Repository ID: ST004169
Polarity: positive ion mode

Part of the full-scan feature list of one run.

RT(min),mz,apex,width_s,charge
22.96,428.275,1.6e5,13,1
22.96,227.175,1.5e5,11,-
22.96,227.211,1.5e5,11,-
22.96,109.101,1.2e5,19,-
22.96,241.191,1.1e5,10,-
22.96,400.243,1.0e5,16,1
22.96,200.164,1.0e5,13,-
22.96,227.200,7.9e4,12,-
22.96,212.164,7.2e4,13,-
22.96,186.149,5.9e4,21,-
22.96,230.175,5.9e4,42,-
22.96,169.086,5.6e4,582,-
22.96,191.164,4.5e4,64,-
22.96,243.206,3.8e4,10,-
22.96,141.091,3.7e4,38,-
22.96,234.185,3.7e4,15,-
22.96,244.227,3.6e4,15,-
22.96,185.128,3.6e4,23,-
22.96,187.144,3.3e4,29,-
22.96,232.154,3.2e4,53,-
22.96,258.217,3.2e4,8,-
22.96,257.222,3.1e4,8,-
22.96,327.007,3.1e4,73,-
22.96,324.216,3.0e4,18,-
22.96,258.206,2.8e4,14,-
22.96,261.159,2.7e4,19,-
22.96,255.195,2.7e4,30,-
22.96,222.112,2.4e4,36,-
22.96,272.185,2.3e4,125,-
22.96,177.127,2.0e4,20,-
22.96,239.127,1.9e4,89,-
22.96,254.175,1.8e4,21,-
22.96,177.054,1.8e4,56,-
22.96,204.123,1.8e4,379,-
22.96,159.113,1.6e4,186,-
22.99,123.055,6.7e5,28,-
22.99,255.206,6.1e5,10,1
22.99,228.196,4.0e5,13,1
22.99,244.094,2.6e5,11,1
22.99,123.081,1.6e5,63,-
22.99,300.264,1.6e5,10,-
22.99,290.268,1.6e5,11,1
22.99,279.159,1.5e5,70,-
22.99,154.123,1.3e5,25,-
22.99,173.117,8.7e4,21,-
22.99,199.180,8.5e4,65,-
22.99,214.180,8.5e4,11,-
22.99,213.160,8.0e4,11,-
22.99,217.191,7.5e4,19,-
22.99,190.050,6.8e4,47,-
22.99,195.138,5.6e4,46,-
22.99,210.041,5.3e4,9,-
22.99,273.253,5.2e4,9,-
22.99,199.072,4.8e4,11,-
22.99,137.096,4.6e4,32,-
22.99,222.149,4.2e4,13,-
22.99,216.099,4.1e4,10,-
22.99,278.211,4.0e4,8,-
22.99,211.133,3.9e4,66,-
22.99,287.099,3.9e4,8,-
22.99,171.102,3.8e4,216,-
22.99,119.086,3.7e4,20,-
22.99,272.233,3.7e4,10,-
22.99,253.191,3.6e4,11,-
22.99,181.122,3.5e4,255,-
22.99,125.096,3.4e4,68,-
22.99,163.123,3.3e4,53,-
22.99,196.170,3.3e4,21,-
22.99,139.112,3.2e4,46,-
22.99,211.169,3.0e4,13,-
22.99,253.179,2.9e4,65,-
22.99,133.101,2.9e4,23,-
22.99,205.086,2.9e4,117,-
22.99,267.206,2.7e4,8,-
22.99,239.164,2.6e4,12,-
22.99,258.242,2.6e4,9,-
22.99,162.128,2.4e4,21,-
22.99,213.196,2.4e4,8,-
22.99,240.196,2.4e4,8,-
22.99,185.117,2.4e4,74,-
22.99,254.211,2.3e4,8,-
22.99,239.139,2.2e4,135,-
22.99,132.081,2.2e4,32,-
22.99,237.185,2.2e4,19,-
22.99,161.096,2.2e4,10,-
22.99,220.133,2.1e4,10,-
22.99,111.117,2.1e4,38,-
22.99,274.201,2.1e4,61,-
22.99,236.164,2.1e4,21,-
22.99,275.175,2.1e4,11,-
22.99,163.075,2.1e4,47,-
22.99,242.211,2.0e4,10,-
22.99,225.196,2.0e4,14,-
22.99,229.180,1.9e4,8,-
22.99,163.112,1.9e4,43,-
22.99,159.157,1.9e4,63,-
22.99,187.127,1.8e4,90,-
22.99,143.107,1.8e4,16,-
22.99,122.060,1.8e4,115,-
22.99,204.138,1.7e4,27,-
